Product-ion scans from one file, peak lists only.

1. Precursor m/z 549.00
187.000 100
189.000 63
89.000 32
123.000 31
159.000 25
45.000 19
230.000 18
63.000 17
91.000 16
125.000 16
83.000 14
60.000 13
191.000 13
243.000 12
71.000 11
161.000 11
199.000 10
43.000 10

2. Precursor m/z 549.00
91.000 100
43.000 83
41.000 82
93.000 39
55.000 33
54.000 31
95.000 27
77.000 23
42.000 19
57.000 18
79.000 16
103.000 15
67.000 15
51.000 14
105.000 13
107.000 12
53.000 11
69.000 11

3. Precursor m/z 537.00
73.000 100
41.000 55
57.000 40
69.000 30
109.000 21
147.000 18
67.000 13
43.000 11
180.000 11
151.000 11
53.000 10
107.000 10
91.000 10
55.000 9
179.000 9
137.000 9
95.000 9
123.000 9

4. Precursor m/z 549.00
210.000 100
211.000 49
60.000 30
65.000 27
77.000 26
117.000 25
51.000 24
67.000 24
42.000 23
61.000 23
43.000 22
102.000 22
109.000 18
63.000 17
129.000 16
159.000 14
199.000 14
157.000 14

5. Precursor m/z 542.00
73.000 100
60.000 84
57.000 76
84.000 76
42.000 62
43.000 39
44.000 31
41.000 26
87.000 20
45.000 18
116.000 16
115.000 16
327.000 15
74.000 14
99.000 14
56.000 13
55.000 11
61.000 11

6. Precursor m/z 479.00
209.000 100
287.000 96
77.000 64
147.000 59
57.000 59
73.000 57
43.000 53
105.000 51
165.000 51
207.000 42
302.000 40
71.000 38
51.000 37
41.000 33
223.000 30
79.000 29
221.000 24
281.000 23

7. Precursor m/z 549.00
82.000 100
109.000 32
41.000 14
54.000 13
91.000 10
53.000 8
83.000 6
55.000 6
79.000 6
81.000 6
67.000 5
43.000 5
110.000 4

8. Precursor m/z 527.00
217.000 100
57.000 79
41.000 36
232.000 31
91.000 30
115.000 27
128.000 22
189.000 20
218.000 19
87.000 18
129.000 17
77.000 16
55.000 16
43.000 14
117.000 13
141.000 12
73.000 12
157.000 12

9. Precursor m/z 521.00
73.000 100
327.000 32
41.000 14
45.000 11
69.000 11
328.000 10
55.000 8
74.000 8
75.000 7
329.000 7
415.000 6
164.000 5
97.000 5
59.000 5
44.000 5
56.000 5
77.000 4
84.000 4

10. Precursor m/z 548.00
109.000 100
91.000 85
124.000 39
82.000 39
41.000 21
105.000 16
55.000 15
43.000 14
54.000 10
110.000 8
147.000 8
67.000 8
92.000 8
53.000 7
123.000 6
95.000 5
104.000 5
77.000 5

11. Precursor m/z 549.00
267.000 100
281.000 75
56.000 46
251.000 32
193.000 29
126.000 28
268.000 27
282.000 21
73.000 21
269.000 17
283.000 17
133.000 16
249.000 14
265.000 13
191.000 13
207.000 10
179.000 10
253.000 10

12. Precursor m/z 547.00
74.000 100
129.000 83
207.000 60
91.000 40
87.000 28
128.000 26
55.000 25
75.000 21
222.000 20
57.000 15
77.000 13
178.000 13
115.000 12
59.000 12
51.000 12
69.000 11
107.000 11
208.000 11

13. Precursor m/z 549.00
73.000 100
60.000 22
327.000 21
45.000 13
74.000 8
75.000 7
328.000 7
57.000 6
129.000 6
193.000 5
59.000 5
55.000 5
329.000 5
70.000 4

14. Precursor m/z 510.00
129.000 100
43.000 89
55.000 84
41.000 75
111.000 48
83.000 34
100.000 33
42.000 25
87.000 22
101.000 21
171.000 20
56.000 19
128.000 17
73.000 16
69.000 15
109.000 15
102.000 14
60.000 14

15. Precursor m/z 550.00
79.000 100
156.000 77
57.000 70
141.000 66
77.000 54
41.000 38
91.000 36
93.000 28
107.000 25
142.000 23
136.000 22
113.000 20
53.000 20
100.000 20
135.000 18
81.000 18
121.000 18
65.000 15

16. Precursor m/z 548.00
135.000 100
107.000 76
77.000 35
43.000 24
41.000 24
95.000 23
91.000 19
150.000 18
59.000 17
51.000 15
71.000 14
65.000 13
79.000 12
136.000 11
63.000 8
99.000 8
55.000 8
105.000 7

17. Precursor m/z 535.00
91.000 100
105.000 20
41.000 15
119.000 10
92.000 8
104.000 7
50.000 7
49.000 7
161.000 6

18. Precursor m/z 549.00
287.000 100
105.000 89
209.000 59
77.000 43
302.000 41
165.000 37
91.000 30
51.000 29
197.000 29
288.000 26
136.000 26
115.000 25
191.000 23
103.000 23
207.000 20
152.000 20
221.000 19
147.000 18

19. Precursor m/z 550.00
75.000 100
77.000 94
105.000 50
161.000 28
45.000 22
83.000 20
47.000 14
69.000 13
93.000 13
76.000 9
41.000 9
61.000 7
56.000 7
55.000 6
78.000 4

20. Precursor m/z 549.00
209.000 100
287.000 84
224.000 75
105.000 64
77.000 62
165.000 53
91.000 44
302.000 42
223.000 34
79.000 33
78.000 32
103.000 28
197.000 26
181.000 26
166.000 23
115.000 23
104.000 23
288.000 23

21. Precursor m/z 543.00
151.000 100
55.000 47
43.000 44
111.000 43
83.000 40
57.000 39
41.000 37
139.000 36
69.000 32
56.000 25
123.000 24
82.000 21
113.000 19
262.000 15
67.000 13
110.000 13
68.000 12
152.000 11

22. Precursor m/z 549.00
105.000 100
149.000 64
77.000 46
57.000 14
51.000 12
83.000 11
70.000 10
207.000 8
43.000 7
117.000 7
209.000 6
50.000 6
150.000 6
106.000 5
193.000 5
85.000 5
67.000 5
129.000 5

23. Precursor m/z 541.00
73.000 100
341.000 20
325.000 12
155.000 9
163.000 9
45.000 8
74.000 7
342.000 7
75.000 7
343.000 5
326.000 5
251.000 5
193.000 4

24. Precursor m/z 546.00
82.000 100
124.000 36
41.000 32
95.000 28
67.000 20
137.000 19
69.000 18
53.000 18
81.000 17
55.000 17
96.000 16
109.000 13
79.000 10
77.000 8
54.000 8
43.000 7
107.000 7
83.000 7

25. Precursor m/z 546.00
99.000 100
73.000 40
41.000 30
57.000 15
43.000 11
55.000 11
155.000 10
401.000 10
139.000 8
112.000 7
56.000 7
113.000 4
402.000 4
74.000 4

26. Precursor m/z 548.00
187.000 100
189.000 60
44.000 28
123.000 27
63.000 18
57.000 18
159.000 18
89.000 16
188.000 16
42.000 14
62.000 12
125.000 12
161.000 12
43.000 12
73.000 10
152.000 10
55.000 10
191.000 10

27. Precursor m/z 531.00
105.000 100
238.000 69
77.000 46
57.000 43
91.000 32
106.000 32
67.000 28
239.000 27
51.000 27
75.000 26
65.000 22
55.000 20
205.000 18
133.000 18
79.000 17
224.000 17
53.000 15
42.000 15

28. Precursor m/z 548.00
73.000 100
341.000 14
223.000 13
207.000 13
45.000 12
57.000 11
75.000 8
107.000 6
327.000 6
74.000 6
147.000 5
133.000 5
325.000 5
59.000 5
342.000 5
79.000 5
43.000 4

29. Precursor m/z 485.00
181.000 100
219.000 68
57.000 43
165.000 40
166.000 36
77.000 33
191.000 31
115.000 20
51.000 19
210.000 19
152.000 16
63.000 16
179.000 15
220.000 15
104.000 15
234.000 14
127.000 14
41.000 14

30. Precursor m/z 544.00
83.000 100
43.000 98
55.000 58
41.000 55
57.000 46
99.000 45
45.000 42
56.000 25
67.000 24
137.000 21
71.000 19
85.000 19
59.000 18
95.000 16
109.000 15
100.000 15
101.000 14
75.000 13

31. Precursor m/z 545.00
149.000 100
91.000 71
119.000 48
93.000 34
55.000 33
105.000 32
63.000 30
131.000 29
77.000 24
65.000 21
193.000 19
82.000 19
107.000 19
79.000 17
121.000 16
134.000 16
40.000 16
162.000 14

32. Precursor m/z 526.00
73.000 100
57.000 51
147.000 27
59.000 25
221.000 24
43.000 19
58.000 17
71.000 17
41.000 13
55.000 12
207.000 10
85.000 10
281.000 10
214.000 9
295.000 7
215.000 6
74.000 5
72.000 5

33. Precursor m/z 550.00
85.000 100
100.000 4

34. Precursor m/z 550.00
163.000 100
43.000 70
83.000 53
98.000 42
107.000 40
113.000 39
95.000 29
57.000 26
77.000 24
135.000 23
85.000 21
65.000 19
133.000 17
91.000 16
41.000 16
53.000 16
72.000 15
164.000 15

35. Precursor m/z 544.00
67.000 100
95.000 85
41.000 62
81.000 56
79.000 49
55.000 39
109.000 39
77.000 36
43.000 36
123.000 28
53.000 28
91.000 27
73.000 26
93.000 25
65.000 21
57.000 18
151.000 16
51.000 15

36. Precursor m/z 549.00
105.000 100
77.000 34
163.000 32
51.000 10
106.000 7
207.000 4

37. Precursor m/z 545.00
91.000 100
105.000 20
49.000 15
119.000 9
92.000 8
41.000 8
43.000 6
104.000 6

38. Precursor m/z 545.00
77.000 100
105.000 77
106.000 73
51.000 55
50.000 35
281.000 21
78.000 15
52.000 12
74.000 12
60.000 7
265.000 7
282.000 7
73.000 5
107.000 5
49.000 5
76.000 5
75.000 5
283.000 4

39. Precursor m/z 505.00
77.000 100
51.000 73
65.000 71
42.000 42
41.000 39
91.000 38
92.000 31
67.000 30
66.000 28
93.000 26
52.000 25
210.000 22
64.000 22
53.000 22
63.000 22
118.000 21
78.000 21
104.000 21

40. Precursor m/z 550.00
73.000 100
267.000 25
355.000 10
75.000 10
45.000 9
74.000 7
268.000 6
251.000 6
356.000 4
133.000 4
193.000 4
269.000 4

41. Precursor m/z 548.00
82.000 100
95.000 33
83.000 32
41.000 31
67.000 19
138.000 18
151.000 16
55.000 16
53.000 15
81.000 12
43.000 12
124.000 11
109.000 10
79.000 9
96.000 8
57.000 7
54.000 7
110.000 6

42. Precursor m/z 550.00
138.000 100
96.000 77
82.000 59
41.000 37
83.000 27
109.000 24
79.000 16
55.000 16
54.000 15
123.000 15
57.000 14
67.000 14
91.000 13
77.000 13
95.000 12
45.000 10
81.000 10
139.000 9

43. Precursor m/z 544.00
271.000 100
208.000 40
273.000 32
236.000 19
272.000 17
181.000 17
90.000 12
122.000 11
57.000 11
207.000 10
180.000 9
209.000 8
206.000 8
118.000 8
224.000 7
98.000 7
182.000 7
80.000 7

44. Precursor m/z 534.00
138.000 100
96.000 60
55.000 53
82.000 49
43.000 45
57.000 39
41.000 31
83.000 28
87.000 25
71.000 24
109.000 20
72.000 18
69.000 18
53.000 13
85.000 13
75.000 12
59.000 11
42.000 10

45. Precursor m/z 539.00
273.000 100
99.000 88
112.000 73
57.000 50
75.000 49
135.000 45
162.000 43
127.000 38
74.000 38
238.000 35
237.000 35
275.000 32
274.000 26
272.000 25
50.000 24
210.000 21
126.000 19
63.000 19

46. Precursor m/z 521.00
125.000 100
69.000 63
88.000 34
140.000 28
93.000 27
75.000 23
43.000 21
41.000 19
68.000 19
79.000 19
67.000 17
77.000 14
91.000 14
123.000 9
80.000 9
111.000 9
121.000 8
53.000 8

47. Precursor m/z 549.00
73.000 100
41.000 92
60.000 92
43.000 83
55.000 66
57.000 55
224.000 35
129.000 26
71.000 24
42.000 22
87.000 22
69.000 20
61.000 20
77.000 18
225.000 18
45.000 18
83.000 15
70.000 13

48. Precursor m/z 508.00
110.000 100
41.000 95
82.000 81
95.000 65
43.000 61
55.000 58
57.000 56
67.000 44
68.000 29
69.000 26
81.000 25
54.000 24
96.000 23
45.000 23
135.000 20
83.000 20
42.000 20
73.000 15

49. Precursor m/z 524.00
193.000 100
209.000 31
98.000 27
194.000 14
135.000 14
97.000 13
195.000 8
87.000 8
83.000 7
179.000 7
133.000 6
105.000 5
165.000 4
103.000 4
121.000 4
56.000 4

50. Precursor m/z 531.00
146.000 100
43.000 70
178.000 68
42.000 63
120.000 54
93.000 49
119.000 48
118.000 46
164.000 44
134.000 41
117.000 34
65.000 23
115.000 18
63.000 16
109.000 15
45.000 12
121.000 11
124.000 11

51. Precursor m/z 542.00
82.000 100
125.000 92
57.000 79
41.000 73
140.000 47
71.000 32
69.000 21
85.000 16
59.000 12
110.000 10
56.000 9
91.000 9
126.000 8
58.000 8
65.000 8
77.000 6
84.000 6
121.000 6

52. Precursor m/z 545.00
73.000 100
217.000 66
147.000 33
221.000 31
219.000 20
182.000 17
103.000 16
207.000 15
130.000 15
102.000 15
281.000 14
77.000 13
74.000 11
216.000 11
51.000 11
155.000 11
75.000 11
76.000 11

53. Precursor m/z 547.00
91.000 100
41.000 77
104.000 41
76.000 40
119.000 37
50.000 28
44.000 26
43.000 19
55.000 18
149.000 18
105.000 16
42.000 14
57.000 12
82.000 11
51.000 10
67.000 10
56.000 9
83.000 9

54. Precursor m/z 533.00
82.000 100
55.000 82
41.000 37
91.000 28
97.000 26
85.000 26
54.000 19
69.000 18
45.000 18
77.000 14
83.000 13
98.000 11
138.000 10
57.000 10
84.000 10
79.000 9
42.000 8
119.000 7

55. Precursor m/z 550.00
130.000 100
73.000 87
117.000 65
131.000 60
147.000 51
221.000 33
57.000 28
129.000 28
101.000 25
75.000 22
83.000 21
281.000 19
41.000 18
59.000 16
149.000 16
172.000 15
71.000 15
355.000 13

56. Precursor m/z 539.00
73.000 100
147.000 60
149.000 34
91.000 29
76.000 28
104.000 20
50.000 19
221.000 11
41.000 11
148.000 10
281.000 9
207.000 8
105.000 8
75.000 7
117.000 6
355.000 6
49.000 5
150.000 5

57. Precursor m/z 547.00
87.000 100
72.000 32
45.000 18
100.000 15
271.000 12
46.000 9
208.000 5
221.000 4
147.000 4

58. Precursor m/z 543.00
224.000 100
71.000 40
57.000 39
241.000 27
65.000 26
58.000 21
68.000 20
225.000 19
133.000 19
111.000 18
198.000 18
103.000 16
52.000 15
207.000 14
63.000 13
149.000 9
217.000 9
91.000 8

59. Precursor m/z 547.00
74.000 100
87.000 45
43.000 43
41.000 40
55.000 32
59.000 17
57.000 9
42.000 9
75.000 8
69.000 6
73.000 6
129.000 5
101.000 5
56.000 4

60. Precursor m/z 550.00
130.000 100
117.000 65
131.000 60
71.000 36
57.000 35
81.000 31
118.000 27
101.000 24
55.000 23
43.000 21
147.000 20
41.000 19
207.000 18
151.000 18
83.000 17
281.000 16
91.000 15
129.000 15

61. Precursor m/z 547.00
68.000 100
55.000 16
41.000 16
83.000 9
40.000 8
69.000 8
42.000 8
57.000 7
81.000 6

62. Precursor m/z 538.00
181.000 100
207.000 98
57.000 69
165.000 56
179.000 43
166.000 42
222.000 32
41.000 30
210.000 29
55.000 28
152.000 23
43.000 22
53.000 19
115.000 18
67.000 17
167.000 17
208.000 16
107.000 16

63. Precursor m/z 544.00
105.000 100
77.000 92
83.000 45
182.000 26
50.000 14
73.000 14
106.000 12
82.000 11
74.000 9
76.000 8
55.000 8
156.000 7
153.000 7
75.000 7
41.000 6
183.000 6
97.000 5
59.000 5

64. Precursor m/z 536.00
91.000 100
195.000 57
44.000 29
65.000 17
115.000 16
58.000 15
165.000 12
43.000 12
117.000 12
224.000 11
196.000 9
92.000 8
77.000 7
71.000 7
89.000 7
63.000 7
97.000 6
83.000 6

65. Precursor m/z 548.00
112.000 100
59.000 57
79.000 53
125.000 52
43.000 40
94.000 34
54.000 16
77.000 15
111.000 11
126.000 10
91.000 10
53.000 9
168.000 8
135.000 8
83.000 7
51.000 7
69.000 7
95.000 7

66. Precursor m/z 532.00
105.000 100
77.000 48
71.000 46
57.000 44
123.000 41
41.000 36
43.000 27
51.000 23
56.000 19
85.000 16
141.000 13
142.000 10
50.000 10
136.000 9
79.000 7
106.000 7
70.000 7
84.000 5

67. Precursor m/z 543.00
107.000 100
122.000 97
121.000 60
149.000 42
77.000 34
71.000 33
105.000 33
57.000 33
43.000 23
55.000 21
95.000 17
135.000 16
41.000 15
85.000 15
134.000 14
70.000 12
119.000 11
163.000 9

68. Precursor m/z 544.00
77.000 100
105.000 99
267.000 69
126.000 28
120.000 25
43.000 24
50.000 22
251.000 17
193.000 17
268.000 16
69.000 14
70.000 12
107.000 9
269.000 8
55.000 7
283.000 6
106.000 5
179.000 5

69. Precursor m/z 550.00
105.000 100
43.000 67
209.000 63
57.000 44
223.000 32
77.000 31
97.000 29
109.000 24
79.000 22
85.000 21
69.000 20
56.000 20
212.000 19
71.000 19
238.000 18
119.000 16
91.000 15
60.000 15

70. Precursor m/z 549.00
82.000 100
55.000 47
151.000 46
57.000 45
71.000 43
83.000 37
138.000 34
69.000 31
95.000 29
67.000 24
43.000 21
85.000 21
56.000 20
81.000 20
70.000 17
129.000 13
198.000 12
109.000 12

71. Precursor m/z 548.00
133.000 100
149.000 88
191.000 79
207.000 65
41.000 65
43.000 60
204.000 56
55.000 52
190.000 35
135.000 35
147.000 30
163.000 27
151.000 26
177.000 26
205.000 25
175.000 25
203.000 24
189.000 22

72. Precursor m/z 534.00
73.000 100
57.000 99
43.000 50
235.000 47
107.000 25
121.000 25
147.000 23
85.000 23
71.000 18
45.000 17
105.000 14
163.000 13
281.000 11
175.000 11
41.000 11
207.000 10
59.000 9
88.000 9

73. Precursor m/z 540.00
77.000 100
395.000 89
393.000 88
379.000 86
377.000 84
51.000 69
209.000 69
89.000 59
91.000 59
105.000 57
90.000 56
63.000 50
65.000 44
52.000 40
227.000 40
165.000 39
151.000 39
166.000 37

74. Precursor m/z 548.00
315.000 100
91.000 79
149.000 55
299.000 40
77.000 34
65.000 33
105.000 29
78.000 24
316.000 23
148.000 22
51.000 22
285.000 21
106.000 21
209.000 20
52.000 19
269.000 19
90.000 18
300.000 17
